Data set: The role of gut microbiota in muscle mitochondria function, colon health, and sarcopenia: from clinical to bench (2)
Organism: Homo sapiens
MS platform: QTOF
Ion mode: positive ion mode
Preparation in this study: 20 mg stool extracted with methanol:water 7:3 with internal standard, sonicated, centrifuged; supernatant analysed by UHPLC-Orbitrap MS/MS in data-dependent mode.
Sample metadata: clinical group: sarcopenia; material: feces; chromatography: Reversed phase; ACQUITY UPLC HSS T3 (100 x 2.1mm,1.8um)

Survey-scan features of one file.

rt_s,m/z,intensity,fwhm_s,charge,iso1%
67,219.134,3.0e3,3,-,-
67,170.081,2.3e3,3,-,-
67,133.032,2.2e3,2,-,-
67,104.053,1.9e3,2,-,-
68,137.046,3.9e4,2,1,4
68,165.131,5.2e3,7,-,-
68,165.055,4.3e3,3,-,-
68,159.028,3.1e3,2,-,-
68,164.074,2.7e3,3,-,-
68,136.062,2.4e3,3,-,-
68,188.128,2.0e3,2,-,-
68,123.044,1.7e3,3,-,-
68,332.181,1.6e3,2,-,-
68,145.134,1.0e4,3,1,7
68,128.107,3.5e3,3,-,-
68,258.181,1.5e3,4,-,-
68,236.113,1.5e3,2,-,-
68,204.087,1.3e3,2,-,-
69,162.059,9.8e4,3,1,4
69,116.053,9.2e3,3,1,6
69,120.012,4.2e3,3,-,-
69,69.070,3.9e3,3,-,-
69,260.026,1.6e3,2,-,-
69,233.149,1.6e3,5,-,-
69,74.006,1.4e3,3,-,-
69,258.095,1.4e3,2,-,-
70,153.035,1.9e4,2,1,7
70,125.040,6.7e3,3,1,6
70,97.045,3.1e3,3,-,-
70,170.061,2.9e3,3,-,-
71,159.150,1.9e4,2,1,7
71,142.123,1.5e3,3,-,-
72,86.097,2.7e5,3,1,3
72,132.103,2.4e5,3,1,3
72,230.103,2.6e3,2,-,-
72,270.095,1.3e3,3,-,-
72,230.070,4.6e3,4,1,9
72,301.143,1.8e3,2,-,-
72,226.155,1.3e3,6,-,-
73,457.301,6.5e3,2,1,17
74,229.156,1.1e6,5,1,9
74,142.087,5.4e3,5,-,-
74,251.136,3.0e3,4,1,14
74,70.066,2.9e3,6,-,-
75,166.073,1.2e4,5,1,7
76,156.981,2.1e3,5,-,-
78,137.046,1.9e4,3,1,4
78,189.043,4.5e3,3,1,7
78,406.172,2.4e3,3,1,22
78,269.087,2.3e3,3,-,-
78,291.070,2.3e3,3,-,-
78,138.092,3.9e3,7,-,-
79,241.155,1.1e5,4,1,8
79,152.057,1.7e3,4,-,-
79,156.113,1.6e3,5,-,-
79,203.139,1.5e3,8,-,-
80,244.202,4.5e3,5,1,16
81,165.131,4.6e3,14,-,-
81,230.102,3.2e3,5,1,9
82,300.144,1.3e3,8,-,-
83,118.086,2.2e3,12,-,-
84,151.061,8.5e3,4,1,6
84,187.155,2.2e3,7,-,-
84,182.092,1.6e3,3,-,-
85,123.055,8.3e3,4,1,7
85,153.066,2.6e3,4,-,-
85,72.081,2.0e3,11,-,-
85,86.061,2.8e3,5,-,-
87,217.155,4.1e3,7,-,-
89,91.055,1.7e3,10,-,-
90,121.065,1.0e5,7,1,5
90,434.189,9.9e4,6,1,13
90,152.107,7.3e4,7,1,7
90,103.054,3.9e3,9,1,9
90,77.039,3.8e3,9,1,8
90,93.070,2.0e3,9,-,-
92,159.077,1.7e3,7,-,-
93,190.945,2.2e3,5,-,-
95,124.024,3.2e3,39,-,-
100,260.160,2.6e3,6,1,13
100,214.987,3.5e3,37,1,10
100,131.950,1.7e3,32,-,-
100,82.998,1.4e3,40,-,-
101,98.976,5.9e4,39,-,-
101,72.938,4.1e3,33,-,-
101,101.950,2.8e3,27,-,-
101,172.977,2.2e3,30,-,-
101,173.961,1.4e4,29,-,-
101,114.948,9.2e3,30,-,-
101,150.055,2.2e3,5,-,-
101,180.978,1.4e3,22,-,-
103,268.104,3.7e4,3,1,8
103,136.062,6.9e3,4,-,-
103,158.997,3.9e3,39,-,-
103,203.139,3.4e3,6,1,11
103,155.975,5.9e3,39,-,-
103,132.102,2.3e3,8,-,-
104,219.134,3.1e3,5,1,12
104,157.018,4.9e3,25,1,7
105,232.003,2.6e3,11,1,15
105,203.059,1.7e3,4,-,-
105,151.061,1.8e3,3,-,-
107,267.028,1.4e3,5,-,-
108,120.082,4.4e5,4,1,6
108,166.087,3.8e5,4,1,6
108,103.055,3.8e4,4,1,6
108,131.049,1.4e4,4,1,8
108,77.039,1.0e4,4,1,7
108,107.049,8.3e3,4,1,9
108,264.054,7.7e3,4,1,10
108,253.155,6.1e3,4,1,12
108,149.060,4.9e3,4,1,9
108,79.055,4.0e3,4,-,-
108,91.055,3.5e3,4,-,-
108,369.112,3.2e3,3,1,22
108,93.070,3.0e3,4,-,-
108,175.008,2.0e3,4,-,-
108,339.039,1.8e3,4,1,21
108,105.045,1.7e3,4,-,-
108,210.050,1.3e3,4,-,-
109,204.034,2.4e3,4,-,-
109,227.102,1.3e3,5,-,-
109,158.081,4.7e3,13,1,10
111,191.118,1.2e4,4,1,10
111,160.076,1.1e4,5,1,9
111,189.124,3.3e3,4,1,9
111,148.076,3.3e3,4,1,11
111,167.056,2.5e3,3,-,-
111,180.063,1.5e3,14,-,-
112,205.097,1.2e4,4,1,9
112,127.050,1.7e3,3,-,-
112,162.055,8.0e3,4,1,10
112,233.149,6.1e3,4,1,10
112,70.065,2.8e3,16,-,-
112,132.102,2.2e3,6,-,-
113,203.139,5.4e3,4,1,11
113,154.050,2.2e3,3,-,-
113,261.145,1.4e3,4,-,-
114,158.118,3.7e3,3,-,-
114,112.112,1.9e3,3,-,-
114,254.102,1.5e3,3,-,-
116,205.133,2.3e4,4,1,10
117,219.113,1.8e4,4,-,-
117,69.516,2.8e3,5,-,-
117,100.077,1.3e6,4,1,4
117,122.058,6.4e4,4,1,4
117,198.044,4.0e4,4,1,5
117,297.113,3.0e4,3,1,9
117,396.180,9.2e3,3,1,14
117,273.029,9.1e3,4,1,10
117,199.144,8.7e3,3,1,9
117,281.135,8.3e3,3,1,18
117,399.155,7.7e3,3,1,14
117,300.087,7.1e3,3,1,9
117,82.065,4.8e3,4,-,-
117,372.097,4.5e3,3,1,18
117,214.016,4.4e3,4,1,11
117,312.077,4.4e3,3,-,-
117,119.050,4.2e3,3,-,-
117,380.203,3.2e3,3,1,29
117,138.023,3.0e3,4,-,-
117,168.583,3.0e3,3,2,22
117,182.066,2.9e3,4,1,21
117,313.083,2.7e3,3,-,-
117,372.136,2.7e3,3,1,15
117,383.177,1.9e3,3,1,29
117,284.109,1.6e3,4,1,26
117,273.067,1.5e3,3,-,-
117,289.040,1.4e3,3,-,-
118,201.018,3.2e3,4,-,-
118,213.008,2.8e3,4,-,-
118,280.046,1.9e3,5,-,-
118,72.081,1.5e3,6,-,-
119,194.104,1.3e3,4,-,-
120,86.097,2.1e3,5,-,-
121,231.170,7.8e3,4,1,11
121,217.105,6.9e3,3,1,7
121,195.122,3.3e3,3,-,-
122,261.144,2.3e3,4,-,-
123,243.134,1.3e3,4,-,-
123,220.118,1.4e4,3,1,10
123,242.100,5.4e3,3,1,9
124,79.021,8.0e3,19,-,-
125,101.950,2.8e3,117,-,-
126,225.123,2.1e3,5,-,-
126,180.978,1.6e3,62,-,-
127,267.172,6.0e5,5,1,12
127,289.152,4.3e3,4,1,14
127,190.086,1.9e3,5,-,-
129,140.002,7.2e3,98,-,-
131,231.170,2.8e4,3,1,9
131,86.097,2.2e3,5,-,-
131,253.152,1.6e3,3,-,-
131,72.081,1.5e3,5,-,-
133,284.197,2.1e3,4,1,18
133,255.133,1.9e3,3,-,-
134,237.124,3.1e3,3,1,13
134,194.038,1.3e3,5,-,-
134,229.154,3.2e3,17,1,12
135,188.067,2.2e3,3,-,-
